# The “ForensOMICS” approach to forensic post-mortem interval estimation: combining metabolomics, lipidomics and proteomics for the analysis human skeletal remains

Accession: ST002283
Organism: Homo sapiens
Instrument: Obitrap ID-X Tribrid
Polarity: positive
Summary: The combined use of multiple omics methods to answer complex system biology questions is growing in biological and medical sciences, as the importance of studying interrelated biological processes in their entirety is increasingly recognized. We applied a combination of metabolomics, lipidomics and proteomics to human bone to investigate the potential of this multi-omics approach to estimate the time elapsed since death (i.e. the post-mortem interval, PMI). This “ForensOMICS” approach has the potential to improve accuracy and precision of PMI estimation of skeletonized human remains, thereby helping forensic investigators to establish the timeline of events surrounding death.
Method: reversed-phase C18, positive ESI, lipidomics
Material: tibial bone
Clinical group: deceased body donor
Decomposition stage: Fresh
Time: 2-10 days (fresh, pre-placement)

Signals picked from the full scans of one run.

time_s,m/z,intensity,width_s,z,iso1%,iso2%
193,753.473,9.0e5,4,1,39,-
193,593.090,8.5e5,4,-,-,-
193,666.133,8.0e5,4,-,-,-
193,775.487,8.0e5,4,2,78,-
193,628.501,7.3e5,4,-,-,-
193,552.354,6.9e5,4,-,-,-
193,628.465,6.7e5,5,-,-,-
193,510.438,6.5e5,4,-,-,-
193,817.646,6.4e5,6,-,-,-
193,684.565,6.4e5,4,-,-,-
193,627.104,6.3e5,5,3,123,-
193,932.138,6.0e5,6,-,-,-
193,612.763,5.6e5,12,-,-,-
193,570.422,5.5e5,2,-,-,-
193,798.001,5.4e5,7,-,-,-
194,687.434,8.9e5,4,-,-,-
194,378.360,8.0e5,5,-,-,-
194,1129.781,6.0e5,5,1,85,-
194,989.683,5.4e5,5,-,-,-
195,422.386,1.1e6,4,-,-,-
195,668.548,9.1e5,4,-,-,-
195,408.370,8.0e5,5,-,-,-
195,1184.847,8.0e5,4,1,72,-
195,709.448,7.6e5,4,1,28,-
195,516.427,5.9e5,10,-,-,-
195,567.029,5.8e5,20,-,-,-
195,612.506,1.3e6,5,1,36,-
195,946.156,9.2e5,5,2,70,-
195,910.126,8.0e5,4,-,-,-
195,1085.755,7.3e5,7,-,-,-
195,1141.824,7.2e5,4,-,-,-
195,598.087,6.6e5,12,-,-,-
196,509.700,5.7e5,6,-,-,-
199,821.572,2.4e6,2,2,86,-
199,814.577,2.4e6,2,-,-,-
199,843.587,2.4e6,2,-,-,-
199,879.614,2.3e6,2,2,108,-
199,714.589,2.3e6,4,-,-,-
199,600.470,2.2e6,2,-,-,-
199,901.628,1.9e6,2,2,80,-
199,920.689,1.7e6,2,-,-,-
199,887.613,1.7e6,2,-,-,-
199,624.458,1.7e6,2,-,-,-
199,688.501,1.6e6,4,-,-,-
199,688.535,1.6e6,4,-,-,-
199,716.531,1.6e6,3,1,48,-
199,688.573,1.5e6,10,1,40,-
199,876.663,1.5e6,2,-,-,-
199,790.591,1.5e6,2,-,-,-
199,687.561,1.4e6,12,-,-,-
199,832.637,1.4e6,2,-,-,-
199,660.543,1.4e6,11,-,-,-
199,1008.742,1.4e6,2,1,64,44
199,1184.847,1.3e6,2,-,-,-
199,865.598,1.2e6,2,2,98,-
199,949.724,1.2e6,2,-,-,-
199,665.463,1.2e6,5,1,48,-
199,732.549,1.1e6,2,1,40,-
199,731.461,1.1e6,2,2,70,-
199,945.654,1.1e6,2,2,83,-
199,923.641,1.1e6,2,2,104,-
199,931.637,1.0e6,4,-,-,-
199,709.949,1.0e6,3,-,-,-
199,714.553,1.0e6,6,1,44,-
199,1041.728,9.6e5,2,1,63,-
199,849.606,9.3e5,3,-,-,-
199,776.575,9.3e5,8,-,-,-
199,775.989,9.2e5,2,-,-,-
199,712.574,9.0e5,8,1,57,-
199,693.457,9.0e5,4,-,-,-
199,753.975,8.9e5,2,-,-,-
199,744.585,8.7e5,2,1,48,-
199,965.719,8.6e5,2,-,-,-
199,542.443,8.5e5,4,-,-,-
199,815.079,8.5e5,7,-,-,-
199,797.500,8.1e5,2,-,-,-
199,888.113,8.0e5,2,-,-,-
199,584.475,7.8e5,2,-,-,-
199,909.625,7.3e5,9,1,50,-
199,540.412,7.3e5,2,-,-,-
199,735.024,7.2e5,4,-,-,-
199,663.482,7.1e5,5,-,-,-
199,967.666,7.1e5,3,-,-,-
199,878.641,7.1e5,2,-,-,-
199,1097.798,6.8e5,2,-,-,-
199,682.528,6.7e5,7,-,-,-
199,672.501,6.7e5,5,-,-,-
199,805.578,6.3e5,8,-,-,-
199,463.380,6.3e5,4,-,-,-
199,990.182,6.0e5,10,-,-,-
199,643.910,6.0e5,9,-,-,-
199,570.422,5.8e5,2,-,-,-
199,866.673,5.5e5,8,-,-,-
199,747.567,5.4e5,10,-,-,-
199,443.337,5.3e5,4,-,-,-
199,541.419,5.3e5,5,-,-,-
203,530.443,2.0e6,7,1,32,-
203,607.431,1.3e6,13,-,-,-
203,568.480,1.1e6,6,1,29,-
203,714.517,1.1e6,5,1,41,-
203,502.412,9.6e5,8,1,37,-
203,571.462,8.3e5,5,-,-,-
203,686.521,7.1e5,12,-,-,-
203,819.513,6.4e5,3,-,-,-
203,661.546,5.4e5,5,-,-,-
203,507.367,1.0e6,8,1,43,-
208,528.428,1.5e6,6,1,29,-
208,1124.826,1.3e6,5,-,-,-
208,1081.803,1.0e6,3,-,-,-
208,715.593,8.8e5,7,-,-,-
208,1184.848,8.0e5,2,-,-,-
208,493.390,7.4e5,4,-,-,-
208,696.578,6.9e5,10,-,-,-
208,1141.824,6.6e5,4,-,-,-
208,526.396,6.2e5,6,-,-,-
208,483.880,2.1e6,7,-,-,-
208,1168.852,1.1e6,3,1,83,-
208,524.453,8.4e5,6,-,-,-
208,684.541,7.8e5,15,1,43,-
208,837.092,5.7e5,6,-,-,-
209,378.359,8.1e5,4,-,-,-
209,452.396,7.6e5,5,-,-,-
209,510.438,6.8e5,3,-,-,-
209,408.370,6.7e5,4,-,-,-
209,805.577,5.3e5,4,1,38,-
209,533.383,1.6e6,8,-,-,-
209,534.387,1.1e6,12,-,-,-
209,563.739,1.0e6,12,-,-,-
209,800.563,9.6e5,5,-,-,-
209,880.616,9.0e5,3,-,-,-
209,580.431,8.9e5,12,-,-,-
209,554.061,8.3e5,4,-,-,-
209,524.710,8.1e5,11,-,-,-
209,461.365,7.8e5,6,2,68,-
209,665.798,7.5e5,10,-,-,-
209,775.486,7.4e5,6,-,-,-
209,612.762,7.3e5,4,-,-,-
209,616.961,7.1e5,7,-,-,-
209,798.001,6.6e5,6,-,-,-
209,552.688,6.1e5,4,3,50,-
209,622.442,5.7e5,16,-,-,-
209,665.923,5.6e5,5,-,-,-
209,621.395,5.4e5,10,-,-,-
211,508.327,7.9e5,6,-,-,-
211,538.012,7.3e5,2,-,-,-
211,702.215,2.4e6,6,1,64,50
211,730.247,2.0e6,5,1,67,51
211,445.122,5.3e5,6,-,-,-
214,830.636,1.2e6,7,1,58,-
216,857.655,8.8e5,6,-,-,-
216,700.537,1.2e6,7,1,48,-
219,948.721,2.4e6,2,1,51,-
219,702.539,2.4e6,4,-,-,-
219,1168.852,2.2e6,2,1,58,27
219,1080.800,2.2e6,2,1,68,-
219,992.747,2.2e6,2,1,56,-
219,1124.826,2.1e6,2,1,78,26
219,644.496,1.8e6,2,1,23,-
219,879.613,1.8e6,2,-,-,-
219,856.652,1.8e6,8,-,-,-
219,822.074,1.6e6,2,-,-,-
219,920.689,1.6e6,2,1,59,-
219,778.549,1.5e6,2,-,-,-
219,1052.769,1.5e6,2,1,51,-
219,1184.848,1.5e6,2,1,61,-
219,964.716,1.4e6,2,1,54,-
219,901.627,1.4e6,2,2,76,-
219,876.663,1.4e6,2,1,39,-
219,1008.742,1.4e6,2,1,71,-
219,1140.821,1.3e6,2,1,67,-
219,1096.795,1.3e6,2,1,68,-
219,772.550,1.3e6,5,1,56,-
219,844.087,1.3e6,4,-,-,-
219,858.604,1.2e6,2,2,54,-
219,834.616,1.2e6,2,-,-,-
219,945.654,1.1e6,2,2,81,-
219,923.640,1.0e6,2,2,96,-
219,727.027,1.0e6,4,-,-,-
219,726.555,9.8e5,3,-,-,-
219,672.505,9.7e5,6,-,-,-
219,728.591,9.6e5,2,-,-,-
219,800.563,9.0e5,5,-,-,-
219,771.053,8.7e5,5,-,-,-
219,568.402,8.7e5,9,-,-,-
219,793.066,8.7e5,3,-,-,-
219,753.473,8.5e5,2,-,-,-
219,496.423,8.5e5,6,-,-,-
219,466.412,8.2e5,2,-,-,-
219,628.501,8.1e5,2,-,-,-
219,788.611,7.8e5,4,1,59,-
219,583.412,7.2e5,3,-,-,-
219,819.512,7.0e5,2,-,-,-
219,865.598,6.9e5,4,-,-,-
219,744.585,6.7e5,3,-,-,-
219,695.512,6.3e5,2,-,-,-
219,747.568,6.2e5,4,-,-,-
219,878.643,6.1e5,3,-,-,-
219,881.119,6.0e5,4,-,-,-
219,833.641,6.0e5,2,-,-,-
219,798.001,5.8e5,3,-,-,-
219,537.678,5.5e5,9,-,-,-
219,910.126,5.4e5,2,-,-,-
223,436.343,1.8e6,4,-,-,-
223,420.406,7.1e5,7,-,-,-
225,992.745,2.4e6,2,1,81,33
225,904.693,2.4e6,2,1,50,-
225,1080.799,2.3e6,2,1,57,29
225,843.587,2.3e6,2,2,70,-
225,901.627,2.3e6,2,2,72,-
225,860.668,2.3e6,2,-,-,-
225,821.571,2.2e6,2,1,56,-
225,879.613,2.2e6,2,2,99,-
225,746.564,2.2e6,2,-,-,-
225,962.672,2.1e6,2,1,65,-
225,790.590,2.0e6,2,-,-,-
225,666.532,1.8e6,9,1,39,-
225,920.688,1.8e6,2,1,44,-
225,391.286,1.8e6,5,1,20,-
225,1008.739,1.8e6,2,1,67,50
225,1052.767,1.8e6,2,1,57,-
225,1140.820,1.7e6,2,-,-,-
225,688.522,1.6e6,2,-,-,-
225,1096.793,1.6e6,2,-,-,-
225,964.713,1.5e6,5,-,-,-
225,818.588,1.5e6,7,-,-,-
225,812.625,1.5e6,13,1,38,-
225,694.562,1.5e6,2,1,30,-
225,865.597,1.5e6,2,1,49,-
225,643.455,1.5e6,2,1,41,-
225,1184.846,1.4e6,2,1,53,-
225,796.548,1.4e6,7,-,-,-
225,856.651,1.4e6,5,1,54,-
225,640.515,1.4e6,5,1,51,-
225,939.597,1.4e6,2,1,53,-
225,887.612,1.3e6,2,2,63,-
225,923.638,1.3e6,2,2,109,-
225,615.488,1.3e6,2,-,-,-
225,793.065,1.3e6,3,-,-,-
225,945.654,1.3e6,2,2,75,-
225,691.512,1.2e6,10,-,-,-
225,703.477,1.2e6,2,1,41,-
225,375.348,1.2e6,6,-,-,-
225,698.521,1.2e6,5,1,45,-
225,820.600,1.1e6,14,-,-,-
225,878.642,1.1e6,2,-,-,-
225,705.529,1.1e6,2,1,50,-
225,861.606,1.1e6,9,1,68,-
225,854.635,1.0e6,14,1,65,-
225,703.541,9.9e5,2,-,-,-
225,777.579,9.8e5,10,-,-,-
225,1001.727,9.8e5,13,-,-,-
225,731.460,9.6e5,3,-,-,-
225,830.635,9.6e5,10,-,-,-
225,753.974,9.1e5,2,-,-,-
225,999.710,9.0e5,3,-,-,-
225,805.579,8.4e5,2,1,51,-
225,837.091,8.2e5,3,-,-,-
225,413.268,8.0e5,5,-,-,-
225,628.465,7.9e5,2,-,-,-
225,393.211,7.9e5,3,-,-,-
225,513.420,7.6e5,2,-,-,-
225,989.685,7.6e5,5,-,-,-
225,709.948,7.5e5,3,-,-,-
225,910.125,7.4e5,2,-,-,-
225,757.037,7.4e5,2,-,-,-
225,686.557,7.4e5,4,-,-,-
225,638.501,7.3e5,5,-,-,-
225,828.620,7.2e5,13,-,-,-
225,831.597,7.0e5,6,-,-,-
225,822.609,7.0e5,3,-,-,-
225,687.935,6.9e5,3,-,-,-
225,797.498,6.9e5,2,2,107,-
225,775.486,6.9e5,3,-,-,-
225,991.708,6.8e5,5,-,-,-
225,601.472,6.8e5,10,-,-,-
225,796.594,6.8e5,4,-,-,-
225,790.554,6.6e5,5,-,-,-
225,675.478,6.6e5,4,-,-,-
225,687.482,6.5e5,4,-,-,-
225,663.482,6.5e5,2,-,-,-
225,712.573,6.5e5,3,-,-,-
225,651.457,6.4e5,4,-,-,-
225,826.641,6.3e5,4,-,-,-
225,665.498,6.3e5,3,-,-,-
225,967.665,6.3e5,2,2,111,-
225,782.578,6.1e5,9,-,-,-
225,727.556,6.0e5,2,-,-,-
225,985.733,5.9e5,8,-,-,-
225,884.683,5.8e5,3,-,-,-
225,808.595,5.8e5,14,-,-,-
225,649.452,5.7e5,9,-,-,-
225,824.625,5.7e5,5,-,-,-
225,966.723,5.6e5,14,-,-,-
225,714.587,5.6e5,2,-,-,-
225,576.415,5.5e5,17,-,-,-
227,840.572,6.1e5,5,-,-,-
227,953.672,5.7e5,10,-,-,-
227,978.731,1.3e6,7,-,-,-
227,1085.755,7.0e5,7,-,-,-
227,972.771,7.0e5,6,1,58,-
227,784.594,6.0e5,10,-,-,-
229,440.328,7.5e5,6,1,34,-
230,371.317,1.6e6,6,1,22,-
230,817.580,1.4e6,10,-,-,-
230,416.375,7.6e5,6,-,-,-
230,418.346,6.2e5,6,-,-,-
230,789.549,5.5e5,10,-,-,-
230,819.596,1.5e6,10,-,-,-
230,443.336,1.5e6,5,-,-,-
230,798.564,1.2e6,5,-,-,-
230,815.566,1.1e6,8,1,60,-
230,517.372,9.2e5,8,-,-,-
230,473.346,8.7e5,7,-,-,-
230,455.372,8.0e5,8,-,-,-
230,429.320,7.8e5,12,-,-,-
230,975.714,7.5e5,10,-,-,-
230,833.575,7.2e5,10,-,-,-
230,674.505,6.0e5,19,-,-,-
230,648.490,5.8e5,14,-,-,-
230,841.579,5.7e5,12,-,-,-
231,367.338,2.1e6,7,1,26,-
231,551.393,1.7e6,5,1,35,-
231,776.578,1.4e6,10,-,-,-
231,810.610,1.3e6,11,1,53,-
231,814.641,1.0e6,10,1,61,-
232,794.533,9.4e5,6,1,64,-
232,733.548,8.4e5,7,-,-,-
232,642.532,8.3e5,9,1,50,-
232,561.399,7.3e5,10,-,-,-
232,620.441,7.0e5,12,-,-,-
232,1173.807,6.6e5,9,-,-,-
232,663.466,6.6e5,9,-,-,-
232,734.551,6.5e5,6,-,-,-
232,707.494,6.5e5,12,-,-,-
232,909.649,6.1e5,3,-,-,-
232,1057.721,5.6e5,8,-,-,-
233,772.550,1.6e6,6,1,64,-
233,1004.747,1.5e6,7,1,31,-
233,840.656,1.5e6,10,-,-,-
233,647.487,1.3e6,13,-,-,-
233,998.787,1.0e6,6,-,-,-
233,689.523,6.7e5,5,-,-,-
233,664.468,6.0e5,5,-,-,-
233,1017.721,5.7e5,7,-,-,-
233,649.503,5.5e5,10,-,-,-
235,823.658,9.6e5,5,1,60,-
235,836.627,6.3e5,10,1,45,-
235,684.564,2.3e6,5,1,44,-
235,673.501,1.4e6,17,-,-,-
235,405.302,1.2e6,8,1,23,-
235,670.563,1.0e6,6,1,39,20
235,845.612,9.8e5,9,1,54,-
235,433.390,8.6e5,8,-,-,-
235,450.417,7.1e5,8,-,-,-
236,838.641,1.3e6,15,1,46,-
236,427.283,1.2e6,4,1,25,-
236,401.343,7.5e5,4,-,-,-
236,841.660,5.9e5,10,1,79,-
236,866.672,5.9e5,5,1,36,-
236,656.511,5.5e5,10,1,53,-
236,868.688,5.4e5,4,1,69,-
237,519.379,9.1e5,10,-,-,-
238,696.579,1.6e6,7,1,54,-
238,450.359,1.1e6,12,-,-,-
241,369.430,6.8e5,7,-,-,-
241,684.541,5.9e5,14,1,67,-
241,640.537,1.4e6,8,1,41,-
245,491.376,1.4e6,10,-,-,-
245,548.729,1.4e6,15,-,-,-
245,508.459,1.3e6,9,1,28,-
245,710.558,1.2e6,14,1,50,-
245,378.359,7.3e5,3,-,-,-
245,536.405,6.8e5,7,-,-,-
245,466.412,6.3e5,7,-,-,-
245,554.060,9.3e5,5,-,-,-
245,580.431,8.7e5,8,2,44,-
245,865.597,5.7e5,7,-,-,-
247,624.457,1.2e6,8,-,-,-
247,583.077,8.8e5,6,-,-,-
247,598.421,6.8e5,3,-,-,-
248,596.511,1.6e6,7,1,33,-
248,778.549,1.0e6,21,-,-,-
252,621.772,1.0e6,25,-,-,-
252,476.308,7.8e5,3,-,-,-
252,709.447,7.1e5,3,-,-,-
252,408.370,6.4e5,3,-,-,-
252,552.353,5.7e5,8,-,-,-
253,702.538,2.3e6,2,1,28,-
253,556.443,2.2e6,3,-,-,-
253,880.115,2.1e6,2,-,-,-
253,799.559,2.1e6,3,2,107,-
253,904.694,2.1e6,2,-,-,-
253,992.746,2.0e6,2,-,-,-
253,600.470,1.9e6,3,-,-,-
253,948.721,1.9e6,2,1,61,-
253,814.578,1.8e6,3,-,-,-
253,712.510,1.7e6,3,-,-,-
253,1036.773,1.7e6,3,1,63,-
253,644.496,1.7e6,3,-,-,-
253,1080.800,1.6e6,2,1,59,-
